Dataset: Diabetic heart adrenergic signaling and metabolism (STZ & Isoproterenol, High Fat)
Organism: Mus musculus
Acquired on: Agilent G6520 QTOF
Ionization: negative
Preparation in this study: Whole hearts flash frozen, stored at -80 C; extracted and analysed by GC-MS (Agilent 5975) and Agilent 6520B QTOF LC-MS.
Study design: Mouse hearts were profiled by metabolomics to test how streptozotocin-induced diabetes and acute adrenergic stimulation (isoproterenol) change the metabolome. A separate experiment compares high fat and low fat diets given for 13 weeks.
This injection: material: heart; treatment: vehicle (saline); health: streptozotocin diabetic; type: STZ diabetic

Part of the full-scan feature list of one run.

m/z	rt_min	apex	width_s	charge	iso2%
872.469	13.00	1.8e3	97	-	-
210.908	13.00	8.0e2	12	-	-
290.079	13.02	3.5e3	9	-	-
116.960	13.02	1.8e3	81	-	-
230.838	13.02	1.5e3	58	-	-
72.967	13.02	1.3e3	89	-	-
136.929	13.02	9.3e2	7	-	-
368.745	13.03	1.8e3	89	-	-
156.907	13.03	1.6e3	91	-	-
196.917	13.03	1.2e3	35	-	-
302.768	13.03	9.4e2	9	-	-
414.752	13.03	8.5e2	55	-	-
60.991	13.05	2.0e3	90	-	-
286.800	13.05	8.4e2	38	-	-
360.786	13.05	8.0e2	46	-	-
132.934	13.07	2.9e3	114	-	-
195.044	13.08	3.5e3	17	-	-
238.853	13.08	2.9e3	77	-	-
366.750	13.08	1.2e3	74	-	-
864.542	13.08	1.1e3	66	-	-
134.929	13.08	8.1e2	35	-	-
270.838	13.10	1.1e3	19	-	-
260.872	13.10	1.1e3	59	-	-
461.265	13.10	8.8e2	23	-	-
228.840	13.12	1.7e3	67	-	-
181.020	13.12	1.4e3	10	-	-
354.768	13.12	8.0e2	19	-	-
192.951	13.13	1.1e3	18	-	-
280.837	13.13	8.3e2	14	-	-
374.764	13.15	1.4e3	58	-	-
138.936	13.17	4.1e3	120	-	-
312.783	13.18	1.7e3	68	-	-
490.683	13.20	8.7e2	62	-	-
134.890	13.20	8.3e2	25	-	-
426.705	13.22	8.2e2	47	-	-
310.785	13.23	2.5e3	43	-	-
334.811	13.23	1.1e3	58	-	-
302.771	13.23	9.9e2	72	-	-
345.076	13.27	8.2e2	13	-	-
603.945	13.28	1.1e3	106	-	-
280.835	13.28	9.9e2	100	-	-
414.756	13.28	9.5e2	9	-	-
307.106	13.28	8.7e2	6	-	-
117.014	13.30	1.8e3	12	-	-
489.260	13.30	1.2e3	42	-	-
241.086	13.30	1.1e3	19	-	-
273.030	13.30	1.1e3	7	-	-
99.005	13.30	8.4e2	13	-	-
260.106	13.32	2.1e3	8	-	-
362.039	13.33	1.9e3	11	-	-
222.879	13.33	1.8e3	89	-	-
116.031	13.35	2.6e3	10	-	-
398.013	13.35	1.5e3	13	-	-
274.043	13.35	1.1e3	19	-	-
236.069	13.35	9.5e2	8	-	-
461.256	13.35	8.3e2	12	-	-
272.046	13.35	8.0e2	8	-	-
154.056	13.35	8.0e2	22	-	-
192.949	13.36	9.2e2	33	-	-
288.795	13.36	8.5e2	32	-	-
283.060	13.38	9.2e2	11	-	-
442.123	13.40	1.4e3	76	-	-
248.963	13.40	9.9e2	17	-	-
145.055	13.41	1.3e3	44	-	-
529.274	13.43	9.3e2	36	-	-
405.144	13.46	1.1e3	21	-	-
215.024	13.50	1.0e3	58	-	-
487.267	13.53	1.4e3	70	-	-
196.915	13.53	1.0e3	31	-	-
282.240	13.56	1.1e3	12	-	-
270.837	13.60	9.7e2	14	-	-
515.270	13.60	9.5e2	13	-	-
180.945	13.60	9.3e2	23	-	-
247.036	13.61	9.9e2	12	-	-
154.936	13.63	2.5e3	7	-	-
342.817	13.63	1.1e3	19	-	-
862.512	13.65	1.0e3	8	-	-
131.040	13.65	8.2e2	25	-	-
461.255	13.66	9.6e2	32	-	-
368.743	13.68	9.7e2	6	-	-
336.805	13.68	8.4e2	36	-	-
154.910	13.71	4.1e3	25	-	-
872.463	13.71	1.3e3	22	-	-
176.041	13.73	8.0e2	21	-	-
862.527	13.75	9.3e2	29	-	-
433.283	13.76	9.9e2	48	-	-
333.052	13.78	1.5e3	10	-	-
154.937	13.80	2.7e3	14	-	-
247.032	13.80	1.0e3	12	1	-
260.875	13.80	8.4e2	13	-	-
204.968	13.81	2.4e3	9	-	-
188.996	13.81	1.2e3	9	-	-
161.051	13.81	8.0e2	22	-	-
188.899	13.83	9.5e2	16	-	-
214.863	13.83	9.5e2	9	-	-
501.250	13.88	8.4e2	14	-	-
248.965	13.91	9.4e2	95	-	-
301.872	13.93	1.0e3	9	-	-
275.941	13.93	9.9e2	10	-	-
227.938	13.95	3.8e3	10	-	-
